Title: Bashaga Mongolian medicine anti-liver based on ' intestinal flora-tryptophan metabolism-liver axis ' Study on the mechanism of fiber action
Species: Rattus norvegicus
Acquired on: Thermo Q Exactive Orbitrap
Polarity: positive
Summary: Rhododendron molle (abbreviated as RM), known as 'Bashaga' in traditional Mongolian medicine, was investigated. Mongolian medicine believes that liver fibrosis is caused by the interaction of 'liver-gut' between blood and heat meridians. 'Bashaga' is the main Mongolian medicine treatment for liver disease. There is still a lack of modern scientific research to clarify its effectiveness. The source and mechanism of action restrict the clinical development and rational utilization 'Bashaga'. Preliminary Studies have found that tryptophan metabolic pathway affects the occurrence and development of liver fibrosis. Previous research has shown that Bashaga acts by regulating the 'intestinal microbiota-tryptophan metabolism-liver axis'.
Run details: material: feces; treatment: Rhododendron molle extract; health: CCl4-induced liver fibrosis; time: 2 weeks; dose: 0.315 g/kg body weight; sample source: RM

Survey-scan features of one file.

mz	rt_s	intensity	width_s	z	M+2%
516.337	331	2.8e5	13	-	-
375.254	331	2.2e5	35	-	-
397.310	333	1.7e6	15	-	-
514.322	333	1.4e6	15	-	-
272.322	333	9.2e5	6	-	-
545.344	333	6.4e5	21	-	-
379.298	333	5.9e5	19	-	-
158.986	333	3.2e5	97	-	-
332.315	335	2.0e6	15	-	-
427.245	335	1.1e6	8	-	-
385.273	335	8.5e5	25	-	-
125.986	335	6.7e5	71	-	-
344.317	337	2.4e6	8	-	-
413.266	337	2.4e6	8	-	-
187.148	337	2.3e6	13	-	-
131.086	337	2.2e6	10	-	-
608.419	337	2.1e6	12	2	-
249.185	337	2.1e6	17	-	-
488.245	337	2.1e6	8	1	92
209.153	337	2.1e6	10	-	-
217.195	337	1.9e6	10	-	-
291.231	337	1.9e6	10	-	-
167.107	337	1.9e6	10	-	-
357.100	337	1.6e6	13	-	-
151.112	337	1.5e6	10	-	-
417.336	337	1.5e6	13	-	-
221.117	337	1.5e6	6	-	-
489.357	337	1.5e6	13	-	-
445.294	337	1.3e6	13	-	-
355.191	337	1.3e6	8	-	-
175.112	337	1.2e6	10	-	-
357.328	337	1.1e6	10	-	-
511.303	337	1.0e6	19	-	-
533.345	337	9.7e5	23	-	-
515.334	337	9.6e5	23	-	-
327.268	337	9.0e5	8	-	-
497.288	337	8.1e5	10	-	-
205.159	337	7.9e5	13	-	-
472.274	337	7.9e5	15	-	-
487.237	337	7.8e5	10	-	-
